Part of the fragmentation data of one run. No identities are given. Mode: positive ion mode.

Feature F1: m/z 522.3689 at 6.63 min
|m/z (Th)|Relative|
|---:|---:|
|104.107|536|
|111.084|229|
|123.103|229|
|133.094|235|
|176.120|379|
|179.104|274|
|184.074|686|
|206.205|248|
|236.149|562|
|237.151|307|
|242.281|464|
|243.289|268|
|251.128|314|
|265.217|301|
|270.223|294|
|313.126|340|
|331.132|248|
|339.291|255|
|341.211|268|
|372.939|248|
|374.801|235|
|379.168|248|
|385.891|288|
|387.190|235|
|402.939|281|
|403.182|248|
|413.887|307|
|453.240|242|
|457.304|235|
|464.225|242|
|494.251|242|
|504.366|346|
|505.368|307|
|517.126|294|
|519.312|268|
|522.374|1000|

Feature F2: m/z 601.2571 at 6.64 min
|m/z (Th)|Relative|
|---:|---:|
|101.065|229|
|137.098|241|
|145.103|288|
|159.113|218|
|178.963|306|
|193.029|312|
|221.151|312|
|226.952|206|
|249.110|241|
|261.036|241|
|286.307|241|
|289.167|288|
|325.179|282|
|332.154|206|
|341.329|323|
|348.975|271|
|371.165|265|
|372.163|318|
|377.268|276|
|377.306|218|
|383.178|224|
|395.158|265|
|411.816|259|
|428.004|329|
|434.904|294|
|444.301|218|
|506.324|212|
|507.310|218|
|515.240|265|
|517.067|241|
|535.214|253|
|578.831|218|
|580.273|229|
|599.281|412|
|599.561|235|
|601.259|1000|

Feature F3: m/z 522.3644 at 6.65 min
|m/z (Th)|Relative|
|---:|---:|
|84.973|263|
|91.054|303|
|104.111|257|
|105.111|296|
|117.068|263|
|119.051|263|
|130.082|230|
|149.017|283|
|151.153|296|
|173.137|250|
|184.074|776|
|186.080|335|
|197.071|270|
|209.087|237|
|215.046|303|
|221.107|257|
|225.046|237|
|233.052|237|
|237.153|309|
|237.899|263|
|239.135|316|
|240.099|263|
|248.144|296|
|256.203|237|
|257.208|290|
|261.142|243|
|264.987|303|
|289.150|309|
|292.245|276|
|338.265|243|
|363.183|257|
|433.303|290|
|460.262|243|
|504.342|243|
|504.391|250|
|522.372|1000|

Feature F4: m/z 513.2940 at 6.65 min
|m/z (Th)|Relative|
|---:|---:|
|123.081|206|
|135.122|156|
|157.091|118|
|184.074|122|
|209.986|118|
|225.037|143|
|226.955|147|
|228.159|122|
|229.155|126|
|232.005|122|
|233.088|160|
|248.247|134|
|250.113|126|
|279.145|193|
|298.941|260|
|343.298|126|
|358.208|126|
|359.199|118|
|368.394|231|
|381.225|126|
|385.211|130|
|395.965|202|
|397.249|118|
|399.203|147|
|401.063|164|
|414.879|164|
|420.183|134|
|441.976|139|
|453.286|126|
|481.764|156|
|483.181|168|
|487.276|151|
|510.336|126|
|510.557|244|
|511.557|172|
|513.300|1000|

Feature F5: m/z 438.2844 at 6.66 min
|m/z (Th)|Relative|
|---:|---:|
|98.987|781|
|126.100|307|
|155.012|386|
|157.091|298|
|171.028|386|
|183.151|290|
|195.061|351|
|227.176|553|
|242.278|298|
|248.125|333|
|266.280|623|
|267.133|368|
|281.224|316|
|284.296|456|
|285.301|360|
|289.167|342|
|293.055|333|
|299.292|447|
|308.134|430|
|325.025|307|
|335.973|316|
|339.863|395|
|353.126|438|
|363.122|351|
|367.283|307|
|371.159|351|
|379.160|412|
|390.101|324|
|397.277|316|
|405.163|351|
|419.273|368|
|420.289|360|
|423.199|298|
|424.986|290|
|436.278|684|
|438.288|1000|

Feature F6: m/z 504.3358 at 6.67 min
|m/z (Th)|Relative|
|---:|---:|
|83.987|116|
|86.099|111|
|104.107|220|
|125.132|104|
|146.977|179|
|176.990|114|
|184.071|104|
|195.006|114|
|222.013|109|
|222.078|99|
|229.100|109|
|239.061|104|
|241.043|93|
|246.913|144|
|249.182|93|
|250.183|106|
|267.133|182|
|275.916|139|
|277.167|111|
|285.308|109|
|307.163|106|
|313.284|199|
|314.275|96|
|317.136|91|
|368.375|126|
|372.946|99|
|412.859|124|
|415.232|106|
|444.985|131|
|445.268|1000|
|446.283|212|
|447.275|91|
|453.184|104|
|455.824|111|
|501.316|93|
|504.328|121|

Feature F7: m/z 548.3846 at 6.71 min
|m/z (Th)|Relative|
|---:|---:|
|55.053|207|
|72.924|160|
|104.106|382|
|133.087|156|
|151.108|171|
|184.075|542|
|185.083|175|
|189.128|146|
|196.077|182|
|198.117|142|
|207.066|160|
|226.961|225|
|236.147|1000|
|237.146|149|
|257.032|160|
|258.118|160|
|260.127|175|
|263.199|200|
|265.109|146|
|307.045|149|
|331.222|146|
|339.096|142|
|348.165|204|
|363.004|196|
|364.204|160|
|371.107|142|
|375.245|156|
|425.253|189|
|450.988|142|
|459.307|146|
|528.328|164|
|528.363|276|
|530.364|160|
|530.395|255|
|545.466|160|
|546.362|327|

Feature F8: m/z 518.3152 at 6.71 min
|m/z (Th)|Relative|
|---:|---:|
|104.112|371|
|125.005|318|
|130.075|280|
|140.140|273|
|164.927|280|
|184.075|636|
|224.124|303|
|228.050|356|
|236.147|1000|
|236.177|288|
|242.281|333|
|251.128|295|
|258.269|326|
|262.173|394|
|263.237|288|
|289.150|356|
|295.137|280|
|335.249|356|
|339.283|303|
|349.109|318|
|352.853|280|
|360.121|364|
|373.169|295|
|381.151|333|
|405.271|288|
|413.175|280|
|415.216|311|
|417.289|318|
|429.809|288|
|431.221|341|
|433.307|318|
|434.310|333|
|459.250|780|
|471.151|288|
|504.353|295|
|516.386|288|

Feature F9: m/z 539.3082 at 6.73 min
|m/z (Th)|Relative|
|---:|---:|
|140.069|686|
|151.007|514|
|152.082|572|
|153.085|500|
|155.074|700|
|162.104|600|
|164.912|500|
|181.088|529|
|184.068|471|
|193.126|557|
|197.071|600|
|200.954|600|
|215.192|700|
|223.094|529|
|252.916|829|
|273.159|557|
|277.183|514|
|278.178|486|
|279.162|657|
|286.310|586|
|293.133|586|
|303.147|1000|
|305.126|514|
|319.149|557|
|369.177|457|
|378.161|471|
|391.258|457|
|397.174|729|
|399.279|657|
|432.263|600|
|451.216|529|
|453.481|800|
|455.972|586|
|483.277|557|
|495.225|514|
|537.356|486|

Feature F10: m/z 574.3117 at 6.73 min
|m/z (Th)|Relative|
|---:|---:|
|66.888|231|
|104.110|498|
|105.109|244|
|125.002|181|
|166.061|222|
|173.022|177|
|175.149|204|
|184.073|1000|
|197.090|199|
|219.217|177|
|240.244|190|
|240.969|177|
|258.272|163|
|277.217|190|
|278.139|208|
|279.175|190|
|289.173|181|
|295.178|167|
|305.352|195|
|309.200|172|
|309.312|222|
|311.669|177|
|313.267|271|
|320.245|186|
|372.166|199|
|389.174|172|
|390.318|172|
|441.264|267|
|442.093|235|
|445.264|389|
|450.785|226|
|468.316|190|
|481.187|213|
|553.546|186|
|554.358|181|
|562.725|262|

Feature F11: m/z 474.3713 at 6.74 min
|m/z (Th)|Relative|
|---:|---:|
|97.062|219|
|113.000|229|
|117.072|185|
|119.082|254|
|145.112|234|
|157.101|176|
|158.085|171|
|173.127|181|
|191.183|224|
|202.169|215|
|213.176|234|
|234.183|185|
|235.993|205|
|236.147|1000|
|237.142|176|
|239.014|181|
|272.879|229|
|292.902|224|
|293.048|181|
|305.209|249|
|313.287|224|
|319.031|278|
|350.367|288|
|354.885|317|
|362.417|205|
|369.135|181|
|383.042|195|
|392.120|190|
|398.158|205|
|408.185|176|
|409.207|176|
|419.310|181|
|423.184|234|
|430.878|195|
|447.251|215|
|474.378|493|

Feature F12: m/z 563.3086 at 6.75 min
|m/z (Th)|Relative|
|---:|---:|
|104.105|1000|
|121.101|380|
|163.148|435|
|167.035|380|
|171.064|532|
|211.072|576|
|223.058|445|
|226.954|380|
|237.141|500|
|238.169|532|
|240.929|370|
|243.050|576|
|251.159|402|
|259.258|380|
|267.172|554|
|277.097|554|
|286.038|435|
|331.193|467|
|332.270|370|
|336.207|467|
|336.408|467|
|340.244|674|
|371.145|500|
|401.158|500|
|406.771|435|
|438.918|380|
|463.230|424|
|468.295|402|
|468.747|652|
|470.861|435|
|505.169|402|
|531.146|435|
|531.182|370|
|546.986|489|
|556.777|478|
|561.420|402|

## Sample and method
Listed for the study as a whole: Acropora, Porites
MS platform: maXis
Study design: Coral holobionts on remote reef islands were sampled along transects across the interface with competing algae or other corals. Samples A to E run from coral, through the interaction zone, into the competitor. The study tests how self versus non-self interactions change the coral metabolome.
Material: coral or algae tissue disc
Extract: 70% methanol
Transect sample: C
Method: maXis qTOF positive mode
Setting: Flint island
Study: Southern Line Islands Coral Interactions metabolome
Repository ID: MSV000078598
